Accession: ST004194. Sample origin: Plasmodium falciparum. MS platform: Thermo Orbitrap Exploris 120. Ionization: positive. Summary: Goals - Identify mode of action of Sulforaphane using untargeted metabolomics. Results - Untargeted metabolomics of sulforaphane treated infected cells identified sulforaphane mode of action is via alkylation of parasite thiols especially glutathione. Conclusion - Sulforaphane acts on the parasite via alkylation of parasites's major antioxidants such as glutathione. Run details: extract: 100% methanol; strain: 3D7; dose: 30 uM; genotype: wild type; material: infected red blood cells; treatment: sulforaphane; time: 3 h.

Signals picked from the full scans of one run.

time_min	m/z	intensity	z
12.27	310.887	2.6e5	-
12.29	744.083	4.7e5	1
12.29	438.859	4.7e5	-
12.29	544.824	4.6e5	-
12.29	376.859	4.4e5	-
12.29	398.840	4.0e5	-
12.29	522.816	3.2e5	-
12.29	522.841	3.1e5	-
12.29	500.860	2.9e5	-
12.29	650.788	2.7e5	-
12.29	316.188	2.2e5	-
12.30	404.233	1.7e6	2
12.30	482.823	5.5e5	-
12.30	475.348	3.6e5	-
12.30	475.308	2.8e5	-
12.30	606.824	2.4e5	-
12.32	460.841	7.4e5	-
12.32	690.806	4.5e5	-
12.32	588.787	2.4e5	-
12.35	628.806	2.9e5	-
12.35	858.771	2.4e5	-
12.36	668.825	2.3e5	-
12.44	475.303	3.8e5	-
12.44	475.345	3.1e5	-
12.44	633.009	2.7e5	-
12.44	234.909	2.7e5	-
12.48	279.686	5.5e5	2
12.50	332.057	9.2e5	-
12.54	217.104	3.1e5	-
12.54	234.924	2.5e5	-
12.64	168.941	2.2e5	-
12.65	374.156	4.1e5	-
12.65	234.912	3.9e5	-
12.70	128.951	9.9e5	-
12.70	234.925	6.4e5	-
12.70	274.902	4.1e5	-
12.70	372.050	2.3e5	-
12.73	234.910	5.0e5	-
12.76	234.928	2.3e5	-
12.76	824.767	2.3e5	-
12.77	864.786	1.3e6	-
12.77	674.839	7.2e5	-
12.77	106.971	4.0e5	-
12.77	831.812	3.4e5	-
12.77	550.838	2.3e5	-
12.79	625.803	2.8e5	-
12.80	234.910	5.7e5	-
12.80	274.918	5.3e5	-
12.80	274.900	5.0e5	-
12.80	168.950	3.5e5	-
12.80	168.941	2.9e5	-
12.82	979.768	1.1e6	-
12.82	696.821	1.0e6	1
12.82	946.795	7.1e5	1
12.82	319.904	5.9e5	-
12.82	801.816	5.3e5	-
12.82	549.869	4.3e5	-
12.82	812.305	3.6e5	-
12.82	873.804	3.4e5	-
12.82	1034.724	3.3e5	-
12.82	823.296	2.9e5	-
12.82	718.834	2.6e5	-
12.82	969.279	2.4e5	-
12.82	728.824	2.2e5	-
12.83	354.895	8.2e5	-
12.83	665.821	7.5e5	-
12.83	381.878	7.0e5	-
12.83	950.741	5.7e5	-
12.83	553.814	5.3e5	1
12.83	938.279	3.4e5	-
12.83	888.740	2.7e5	-
12.85	610.866	2.2e6	-
12.85	778.831	1.7e6	-
12.85	720.776	1.6e6	-
12.85	895.785	1.3e6	1
12.85	212.033	1.0e6	-
12.85	1030.778	8.0e5	1
12.85	707.812	7.8e5	-
12.85	1010.769	6.5e5	-
12.85	403.886	6.1e5	-
12.85	718.803	5.6e5	-
12.85	605.793	4.8e5	-
12.85	442.901	3.8e5	-
12.85	939.750	3.4e5	-
12.85	426.869	3.2e5	-
12.85	475.347	2.8e5	-
12.85	835.757	2.6e5	-
12.86	236.922	1.1e6	-
12.86	643.839	7.0e5	-
12.86	886.767	5.2e5	1
12.86	633.851	5.1e5	-
12.86	612.839	5.0e5	-
12.86	770.314	4.1e5	-
12.86	969.780	3.5e5	-
12.86	747.830	3.4e5	-
12.86	705.839	3.3e5	-
12.86	761.797	2.5e5	-
12.88	275.914	1.5e6	-
12.88	758.821	1.2e6	-
12.88	917.768	9.0e5	1
